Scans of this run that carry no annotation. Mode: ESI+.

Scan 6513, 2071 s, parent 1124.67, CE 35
994.59  8%
995.64  7%
1037.62  4%
1038.58  4%
1065.63  95%
1066.62  100%
1095.65  4%
1096.74  4%
1105.65  22%
1106.64  26%

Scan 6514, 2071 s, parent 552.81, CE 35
324.08  71%
325.28  45%
421.45  62%
426.08  30%
439.13  43%
451.68  38%
490.12  100%
533.56  56%
535.87  41%
542.02  94%

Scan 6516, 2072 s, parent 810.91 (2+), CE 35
680.11  57%
722.64  14%
736.62  100%
737.47  11%
788.10  16%
793.35  7%
1065.49  6%
1164.57  16%
1165.58  11%
1221.66  7%

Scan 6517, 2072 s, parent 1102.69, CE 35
485.31  22%
486.29  14%
647.37  30%
648.32  11%
665.30  100%
666.39  43%
892.47  13%
1043.50  15%
1083.61  26%
1084.61  23%

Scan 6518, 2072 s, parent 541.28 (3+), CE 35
491.55  14%
498.07  5%
509.87  9%
525.95  4%
583.00  3%
680.20  5%
736.79  100%
737.40  8%

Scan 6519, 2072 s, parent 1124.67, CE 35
994.60  6%
995.62  7%
1037.66  3%
1038.66  4%
1065.67  81%
1066.64  100%
1095.71  3%
1096.65  4%
1105.71  21%
1106.68  25%

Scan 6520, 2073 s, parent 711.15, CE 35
260.15  6%
344.18  13%
353.15  8%
359.14  100%

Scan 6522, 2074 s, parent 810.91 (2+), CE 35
666.16  24%
680.07  75%
722.71  23%
736.34  100%
737.02  74%
788.14  28%
1065.67  9%
1164.55  28%
1165.63  14%
1221.56  11%

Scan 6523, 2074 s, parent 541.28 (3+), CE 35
491.56  16%
498.12  4%
509.81  10%
525.91  7%
680.26  4%
736.73  100%
737.43  11%

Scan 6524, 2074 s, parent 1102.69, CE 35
485.34  20%
486.31  11%
647.30  30%
648.40  10%
665.28  100%
666.26  35%
892.40  10%
1043.45  13%
1083.60  20%
1084.60  25%

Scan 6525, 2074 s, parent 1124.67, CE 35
994.61  6%
995.75  7%
1038.66  4%
1065.69  79%
1066.65  100%
1096.75  4%
1105.71  17%
1106.72  23%

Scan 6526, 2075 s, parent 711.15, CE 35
260.11  6%
344.19  14%
353.15  8%
359.16  100%

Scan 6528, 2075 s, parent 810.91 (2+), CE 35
666.63  15%
680.07  79%
680.89  14%
722.81  25%
736.32  100%
736.98  86%
788.08  31%
1164.61  34%
1165.51  17%
1221.55  13%

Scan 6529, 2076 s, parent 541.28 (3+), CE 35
482.16  4%
491.46  16%
509.74  8%
525.92  7%
582.90  4%
680.28  7%
736.32  41%
736.92  100%

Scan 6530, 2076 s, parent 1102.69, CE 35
485.36  22%
486.41  14%
647.28  27%
648.32  18%
665.33  100%
666.40  65%
1043.39  14%
1044.51  16%
1083.57  19%
1084.73  29%

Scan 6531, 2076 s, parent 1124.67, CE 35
994.63  6%
995.66  8%
1038.68  4%
1065.63  78%
1066.63  100%
1096.66  5%
1105.65  18%
1106.72  29%

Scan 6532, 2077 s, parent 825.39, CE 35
564.58  28%
637.76  37%
680.42  36%
695.04  59%
750.77  100%
751.80  70%
785.53  33%
793.63  50%
802.74  49%
808.53  69%

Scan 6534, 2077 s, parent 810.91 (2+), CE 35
666.11  15%
680.05  54%
722.38  7%
722.99  7%
736.58  100%
788.12  20%
793.23  9%
1065.51  8%
1164.55  17%
1165.53  9%

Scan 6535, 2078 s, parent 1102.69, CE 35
485.34  24%
486.26  19%
647.24  31%
648.28  19%
665.28  100%
666.35  67%
1043.39  12%
1044.45  15%
1083.68  24%
1084.64  31%

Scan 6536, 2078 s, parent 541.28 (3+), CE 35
491.59  15%
498.08  5%
509.93  9%
525.88  5%
680.33  5%
736.83  100%
737.46  9%

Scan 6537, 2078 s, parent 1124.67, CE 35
994.62  5%
995.75  6%
1038.66  4%
1065.66  59%
1066.65  100%
1096.71  3%
1105.68  13%
1106.70  23%

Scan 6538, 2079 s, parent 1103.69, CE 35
486.33  32%
647.26  17%
648.33  42%
649.40  23%
665.38  46%
666.35  97%
667.26  100%
1045.66  25%
1085.01  18%
1085.66  56%

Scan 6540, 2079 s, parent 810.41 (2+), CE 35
666.08  11%
680.08  51%
722.61  11%
736.61  100%
737.55  10%
787.91  14%
788.67  8%
1065.48  8%
1164.53  18%
1165.54  9%

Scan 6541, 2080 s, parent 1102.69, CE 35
485.34  21%
486.31  24%
647.25  26%
648.33  24%
665.34  100%
666.41  96%
892.36  12%
1044.45  27%
1083.83  15%
1084.74  55%

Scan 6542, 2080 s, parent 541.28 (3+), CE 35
491.63  10%
498.16  3%
509.89  8%
525.90  6%
680.19  4%
736.85  100%

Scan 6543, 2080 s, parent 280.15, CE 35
220.15  18%
248.03  100%

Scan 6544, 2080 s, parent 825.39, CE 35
440.51  29%
441.51  30%
614.81  43%
671.98  28%
694.32  57%
705.37  31%
742.42  31%
751.46  100%
808.17  45%
809.50  41%

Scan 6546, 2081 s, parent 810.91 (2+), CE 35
666.13  16%
679.79  29%
680.50  31%
722.66  13%
736.55  100%
737.42  11%
788.09  19%
793.50  11%
1164.55  20%
1165.57  9%

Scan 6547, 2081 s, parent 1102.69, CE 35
485.30  22%
486.30  21%
647.30  25%
648.34  23%
665.30  100%
666.34  71%
1044.53  20%
1083.46  11%
1084.10  11%
1084.75  23%

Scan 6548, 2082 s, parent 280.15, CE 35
220.10  18%
248.07  100%

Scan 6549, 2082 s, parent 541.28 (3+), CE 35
491.68  12%
509.91  8%
525.81  6%
680.26  5%
736.88  100%

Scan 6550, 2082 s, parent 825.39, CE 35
654.10  59%
694.97  100%
697.11  25%
704.42  54%
742.61  31%
751.00  51%
786.97  37%
794.09  34%
808.39  27%
810.63  58%

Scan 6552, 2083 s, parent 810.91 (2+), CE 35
666.03  15%
680.11  55%
722.69  15%
736.56  100%
737.55  10%
788.17  21%
793.22  9%
1065.53  9%
1164.58  17%
1165.57  10%

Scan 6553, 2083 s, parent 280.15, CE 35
220.10  17%
248.08  100%

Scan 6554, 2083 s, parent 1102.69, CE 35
485.34  20%
486.28  14%
647.35  27%
648.42  10%
665.31  100%
666.42  39%
1043.46  15%
1044.41  11%
1083.56  21%
1084.56  25%

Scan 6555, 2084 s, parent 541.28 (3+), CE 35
491.55  12%
498.05  4%
509.91  8%
526.04  3%
680.31  5%
736.76  100%
737.46  13%

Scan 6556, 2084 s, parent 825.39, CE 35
364.31  23%
553.32  81%
694.46  72%
737.16  71%
742.66  19%
751.17  100%
751.84  72%
807.83  23%
810.49  73%
816.82  14%

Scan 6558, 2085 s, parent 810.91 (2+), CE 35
666.08  21%
680.11  95%
722.64  20%
736.37  100%
737.05  92%
788.06  29%
793.18  16%
1065.57  12%
1164.55  24%
1165.58  17%

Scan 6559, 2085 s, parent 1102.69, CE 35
485.30  24%
486.32  21%
607.36  11%
647.36  30%
648.32  18%
665.31  100%
666.34  67%
1044.43  17%
1083.62  17%
1084.68  32%

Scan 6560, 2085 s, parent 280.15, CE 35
220.08  16%
248.06  100%

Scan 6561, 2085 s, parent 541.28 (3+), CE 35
491.52  12%
498.04  5%
509.87  12%
525.81  6%
680.29  6%
736.82  100%
737.44  6%

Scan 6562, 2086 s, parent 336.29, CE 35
277.24  100%

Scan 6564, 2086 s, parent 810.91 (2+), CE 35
666.22  14%
680.09  52%
722.39  10%
736.57  100%
737.44  12%
787.89  9%
788.73  11%
1164.54  14%
1165.52  10%
1221.55  8%

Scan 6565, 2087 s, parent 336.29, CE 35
277.28  100%

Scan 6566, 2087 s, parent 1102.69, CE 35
485.31  19%
486.32  23%
607.35  12%
647.31  23%
648.34  25%
665.33  78%
666.28  100%
892.43  13%
1044.58  17%
1084.68  40%

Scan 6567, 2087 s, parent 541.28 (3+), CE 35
491.57  14%
509.94  9%
525.88  8%
680.45  6%
736.81  100%
737.44  14%

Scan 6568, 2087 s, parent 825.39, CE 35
680.74  40%
694.52  48%
695.12  55%
734.49  35%
737.92  40%
741.72  36%
750.91  100%
751.77  89%
801.93  49%
808.31  43%

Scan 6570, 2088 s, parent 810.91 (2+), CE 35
666.03  21%
679.89  56%
680.51  46%
722.68  21%
736.31  100%
737.14  84%
787.90  16%
788.57  18%
1164.54  25%
1221.54  14%

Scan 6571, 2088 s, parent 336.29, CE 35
277.34  100%

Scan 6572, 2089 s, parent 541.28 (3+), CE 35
491.57  11%
498.03  4%
509.89  9%
525.77  5%
680.37  4%
736.85  100%

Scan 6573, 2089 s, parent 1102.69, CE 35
485.33  18%
486.35  20%
607.26  13%
647.29  23%
648.28  23%
665.26  95%
666.28  100%
1044.38  25%
1083.87  16%
1084.64  42%

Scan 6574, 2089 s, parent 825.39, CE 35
547.82  53%
553.38  28%
645.13  31%
663.00  31%
694.97  100%
743.46  26%
751.53  61%
793.51  51%
807.73  45%
810.33  21%

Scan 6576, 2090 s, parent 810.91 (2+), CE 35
666.10  25%
679.81  47%
680.50  50%
722.51  16%
736.31  99%
736.98  100%
788.16  29%
1065.59  13%
1164.55  29%
1165.57  17%

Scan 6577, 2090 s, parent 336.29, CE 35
277.27  100%

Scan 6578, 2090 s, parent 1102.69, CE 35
485.37  18%
486.29  23%
607.36  13%
647.34  28%
648.44  23%
665.24  100%
666.25  83%
1044.54  17%
1083.68  18%
1084.62  36%

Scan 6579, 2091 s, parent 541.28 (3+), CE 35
491.55  14%
498.17  3%
509.92  9%
525.84  5%
583.26  3%
680.25  4%
736.78  100%
737.48  7%

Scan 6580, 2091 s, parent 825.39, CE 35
553.43  54%
683.68  22%
685.89  14%
695.02  23%
704.20  18%
750.91  100%
752.11  20%
774.13  19%
781.70  21%
807.75  14%

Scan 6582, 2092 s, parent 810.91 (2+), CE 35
666.06  10%
680.02  52%
722.61  14%
736.58  100%
737.46  9%
787.86  12%
788.55  8%
1065.59  8%
1164.52  17%
1165.62  9%

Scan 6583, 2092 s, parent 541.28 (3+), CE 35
491.63  14%
509.98  8%
525.96  5%
736.94  100%

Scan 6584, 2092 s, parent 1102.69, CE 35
485.30  20%
486.35  18%
647.44  28%
648.41  25%
665.26  100%
666.31  97%
892.38  14%
1044.44  24%
1083.62  16%
1084.69  46%

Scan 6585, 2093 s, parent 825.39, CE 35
553.37  28%
681.09  34%
687.71  30%
743.74  41%
750.50  37%
751.25  61%
767.24  23%
802.78  30%
807.92  100%
808.57  36%

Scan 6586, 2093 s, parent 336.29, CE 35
277.24  100%

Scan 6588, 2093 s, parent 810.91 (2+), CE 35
666.10  12%
679.88  33%
680.51  21%
722.77  14%
736.62  100%
737.43  9%
788.12  20%
793.23  9%
1164.50  18%
1165.57  9%

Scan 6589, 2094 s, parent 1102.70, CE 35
485.37  25%
486.30  23%
647.32  31%
648.39  23%
665.30  100%
666.36  89%
892.45  15%
1044.48  24%
1083.59  15%
1084.63  40%

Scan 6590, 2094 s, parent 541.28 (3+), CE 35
491.48  16%
509.76  8%
525.96  6%
680.16  5%
736.72  100%
737.47  10%

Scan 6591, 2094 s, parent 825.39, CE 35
605.03  24%
695.46  21%
737.41  36%
748.72  25%
751.08  38%
751.94  84%
793.56  25%
803.02  79%
808.35  76%
810.34  100%

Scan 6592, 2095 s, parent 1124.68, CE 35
994.62  4%
995.66  7%
1038.70  3%
1065.63  49%
1066.62  100%
1105.83  14%
1106.71  24%

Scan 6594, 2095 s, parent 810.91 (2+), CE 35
666.08  11%
680.07  46%
722.42  8%
736.57  100%
737.49  11%
788.07  22%
1065.55  7%
1164.52  15%
1165.67  9%
1221.56  8%

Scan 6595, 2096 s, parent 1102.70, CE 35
485.34  19%
486.37  26%
647.35  30%
648.45  28%
665.30  100%
666.34  88%
1043.61  16%
1044.43  22%
1083.59  14%
1084.63  55%

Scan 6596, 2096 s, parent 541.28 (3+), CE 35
482.20  4%
491.44  10%
498.19  3%
510.06  9%
525.79  7%
680.22  4%
736.82  100%

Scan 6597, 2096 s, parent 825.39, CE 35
588.78  20%
648.50  20%
695.10  55%
730.78  20%
751.41  100%
779.33  44%
801.66  26%
803.56  49%
808.53  22%
810.22  33%

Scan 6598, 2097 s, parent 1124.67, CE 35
994.63  7%
995.68  8%
1037.70  4%
1065.72  96%
1066.66  100%
1095.68  3%
1096.66  5%
1105.74  21%
1106.69  27%

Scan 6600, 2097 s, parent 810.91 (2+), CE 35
665.86  8%
666.53  6%
680.12  46%
722.67  14%
736.61  100%
737.44  7%
788.13  18%
1065.44  6%
1164.52  17%
1165.53  9%

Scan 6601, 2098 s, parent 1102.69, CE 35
485.31  22%
486.28  21%
647.34  33%
648.35  22%
665.31  100%
666.33  86%
1043.42  10%
1044.46  17%
1083.82  22%
1084.63  45%

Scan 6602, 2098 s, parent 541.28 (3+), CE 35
491.58  12%
498.40  3%
509.85  8%
525.99  6%
680.25  5%
736.80  100%
737.49  7%

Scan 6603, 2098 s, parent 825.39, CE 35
662.41  26%
694.97  92%
709.38  21%
742.63  24%
751.23  100%
801.82  85%
804.46  28%
807.52  77%
809.78  19%
811.66  36%

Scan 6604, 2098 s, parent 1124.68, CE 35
994.64  7%
995.66  7%
1038.60  4%
1065.69  95%
1066.63  100%
1096.73  4%
1105.67  22%
1106.66  26%

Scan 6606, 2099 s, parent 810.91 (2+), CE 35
665.83  8%
680.11  49%
722.99  7%
736.57  100%
737.46  13%
788.17  22%
1065.48  9%
1164.55  20%
1165.54  9%
1221.59  8%

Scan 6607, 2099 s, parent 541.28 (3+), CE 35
491.56  14%
498.07  3%
509.88  7%
525.83  5%
680.26  5%
736.79  100%
737.45  5%

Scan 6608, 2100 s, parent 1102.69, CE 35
485.29  21%
486.22  17%
607.33  14%
647.37  37%
648.45  23%
665.29  100%
666.37  70%
1044.43  18%
1083.58  16%
1084.65  42%

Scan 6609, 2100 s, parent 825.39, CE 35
680.94  68%
684.62  22%
688.58  39%
690.61  27%
694.85  100%
738.15  32%
742.33  20%
751.24  33%
802.88  25%
808.10  48%

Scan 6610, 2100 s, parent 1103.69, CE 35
486.40  31%
647.28  21%
648.28  36%
649.40  18%
665.42  46%
666.33  100%
667.34  69%
893.41  16%
1045.51  32%
1085.60  52%

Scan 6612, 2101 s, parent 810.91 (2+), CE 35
666.54  13%
680.07  73%
722.71  19%
736.41  100%
737.08  81%
788.17  25%
793.19  13%
1065.47  12%
1164.58  28%
1165.58  17%

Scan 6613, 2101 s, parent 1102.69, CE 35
485.23  19%
486.29  13%
607.29  14%
647.33  29%
648.38  23%
665.28  100%
666.36  94%
892.43  15%
1044.41  19%
1084.66  39%

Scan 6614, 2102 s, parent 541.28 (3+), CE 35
491.60  12%
498.04  4%
509.89  9%
525.93  6%
680.22  5%
736.79  100%
737.45  5%

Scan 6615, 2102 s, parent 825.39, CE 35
553.31  100%
586.35  15%
694.38  25%
736.97  35%
751.24  73%
752.01  33%
779.57  24%
795.03  15%
807.97  73%
810.64  17%

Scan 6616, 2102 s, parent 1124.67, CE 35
994.60  5%
995.59  6%
1065.69  75%
1066.66  100%
1095.65  4%
1096.72  3%
1105.71  16%
1106.70  23%

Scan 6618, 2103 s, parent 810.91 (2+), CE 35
666.02  10%
680.09  48%
722.68  11%
736.61  100%
737.49  12%
788.12  15%
793.62  7%
1164.61  16%
1165.60  9%
1221.57  7%

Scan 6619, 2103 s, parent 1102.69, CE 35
485.32  23%
486.28  24%
647.31  31%
648.35  26%
665.30  100%
666.37  78%
892.43  14%
1044.44  26%
1083.64  15%
1084.62  39%

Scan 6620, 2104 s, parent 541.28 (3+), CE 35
491.51  9%
498.18  3%
509.91  11%
525.96  5%
680.22  5%
736.86  100%

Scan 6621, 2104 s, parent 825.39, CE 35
382.17  17%
553.52  17%
695.15  100%
743.66  27%
751.64  36%
802.23  18%
803.68  18%
807.82  71%
811.78  24%
816.49  37%

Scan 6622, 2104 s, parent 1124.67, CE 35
994.55  6%
995.72  7%
1038.71  4%
1065.67  75%
1066.68  100%
1096.65  4%
1105.62  17%
1106.67  25%

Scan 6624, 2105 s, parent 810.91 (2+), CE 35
665.91  9%
679.81  31%
680.45  26%
722.57  10%
736.60  100%
737.52  8%
788.04  16%
793.68  9%
1164.57  12%
1165.64  8%

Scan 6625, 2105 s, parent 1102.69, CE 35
485.39  20%
486.30  16%
647.30  25%
648.25  21%
665.24  100%
666.36  56%
1043.32  13%
1044.39  17%
1083.70  19%
1084.66  34%

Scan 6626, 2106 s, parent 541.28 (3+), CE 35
491.55  13%
509.92  10%
526.03  6%
680.18  5%
736.78  100%
737.42  12%

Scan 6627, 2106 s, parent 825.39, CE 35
553.44  100%
629.64  37%
694.99  45%
751.25  96%
751.92  35%
785.13  32%
793.95  32%
807.89  92%
812.03  31%
816.17  24%

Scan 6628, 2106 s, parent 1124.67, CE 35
994.64  7%
995.76  7%
1037.59  4%
1038.63  4%
1065.66  100%
1066.64  91%
1095.68  3%
1096.73  3%
1105.68  23%
1106.65  22%

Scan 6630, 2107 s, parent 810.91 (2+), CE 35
666.05  21%
680.01  80%
722.66  15%
736.39  100%
737.00  86%
787.88  16%
788.60  18%
793.18  14%
1164.53  26%
1165.57  17%

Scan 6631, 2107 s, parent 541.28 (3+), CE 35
491.58  13%
509.97  12%
525.72  7%
680.21  5%
736.77  100%
737.49  10%

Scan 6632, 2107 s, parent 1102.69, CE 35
485.27  23%
486.24  16%
647.35  30%
648.31  12%
665.33  100%
666.34  44%
1043.50  15%
1044.54  13%
1083.59  25%
1084.57  28%

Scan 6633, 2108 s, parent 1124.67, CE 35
994.64  5%
995.61  6%
1038.63  4%
1065.64  71%
1066.61  100%
1095.75  3%
1096.67  4%
1105.63  17%
1106.66  27%

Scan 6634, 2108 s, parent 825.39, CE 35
553.53  55%
694.96  49%
718.60  33%
741.46  37%
742.37  38%
751.35  100%
802.18  31%
808.30  67%
810.37  53%
811.45  54%

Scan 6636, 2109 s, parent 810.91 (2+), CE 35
666.01  10%
680.07  53%
722.69  14%
736.61  100%
737.47  9%
788.17  20%
793.26  8%
1065.54  8%
1164.55  17%
1165.56  9%

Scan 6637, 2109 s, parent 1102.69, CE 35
485.30  22%
486.25  18%
647.31  28%
648.32  22%
665.34  100%
666.43  54%
1043.43  12%
1044.43  16%
1083.69  23%
1084.66  29%

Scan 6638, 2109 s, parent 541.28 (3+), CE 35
491.53  14%
498.40  3%
509.89  9%
525.89  6%
680.31  5%
736.84  100%
737.45  7%

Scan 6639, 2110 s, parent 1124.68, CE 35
994.64  7%
995.62  8%
1038.60  5%
1065.64  87%
1066.62  100%
1095.78  3%
1096.70  3%
1105.70  21%
1106.66  27%

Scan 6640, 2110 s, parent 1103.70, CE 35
486.36  20%
487.38  17%
648.33  34%
649.45  22%
665.32  40%
666.34  100%
667.40  77%
1044.77  18%
1045.54  23%
1085.63  46%

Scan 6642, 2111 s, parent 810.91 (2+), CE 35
666.11  23%
680.16  74%
736.35  100%
737.03  77%
787.92  16%
788.57  14%
793.07  11%
1065.48  12%
1164.57  23%
1165.55  14%

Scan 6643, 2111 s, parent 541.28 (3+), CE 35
491.52  10%
498.11  4%
509.78  8%
525.73  5%
680.24  4%
736.76  100%
737.50  6%

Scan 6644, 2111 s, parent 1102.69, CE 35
485.31  22%
486.23  16%
647.29  31%
648.28  20%
665.27  100%
666.31  57%
892.38  12%
1044.43  15%
1083.66  18%
1084.70  31%

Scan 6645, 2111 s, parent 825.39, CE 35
553.51  55%
694.71  57%
737.81  27%
743.68  46%
751.19  100%
751.92  46%
803.06  25%
808.34  78%
810.74  41%
811.55  31%

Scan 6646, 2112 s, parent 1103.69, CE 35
486.33  23%
487.32  16%
648.37  29%
649.39  24%
665.29  36%
666.32  100%
667.30  56%
893.47  15%
1045.66  32%
1085.56  73%

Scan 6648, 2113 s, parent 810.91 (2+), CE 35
666.15  25%
680.06  75%
680.93  10%
722.58  20%
736.38  100%
737.06  77%
788.12  26%
1164.50  27%
1165.58  15%
1221.59  13%

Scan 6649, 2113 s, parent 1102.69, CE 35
485.29  18%
486.34  17%
607.33  11%
647.40  32%
648.39  13%
665.35  100%
666.35  43%
892.42  12%
1083.61  23%
1084.57  23%

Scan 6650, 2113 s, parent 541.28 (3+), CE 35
491.56  13%
509.91  9%
525.92  6%
680.19  4%
736.85  100%

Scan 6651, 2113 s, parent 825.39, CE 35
685.59  52%
694.81  40%
751.66  100%
772.32  97%
784.41  53%
803.24  92%
807.91  79%
808.58  72%
811.62  57%
817.09  56%

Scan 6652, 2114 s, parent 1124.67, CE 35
994.55  6%
995.72  7%
1038.65  3%
1065.64  71%
1066.63  100%
1096.70  5%
1105.70  15%
1106.68  24%

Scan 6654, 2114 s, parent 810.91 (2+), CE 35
666.10  13%
680.04  43%
722.69  13%
736.58  100%
737.48  10%
787.86  9%
788.59  8%
793.20  7%
1164.56  15%
1165.55  7%

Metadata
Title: Comparison of leaf metabolites among spinach varieties 2
Accession: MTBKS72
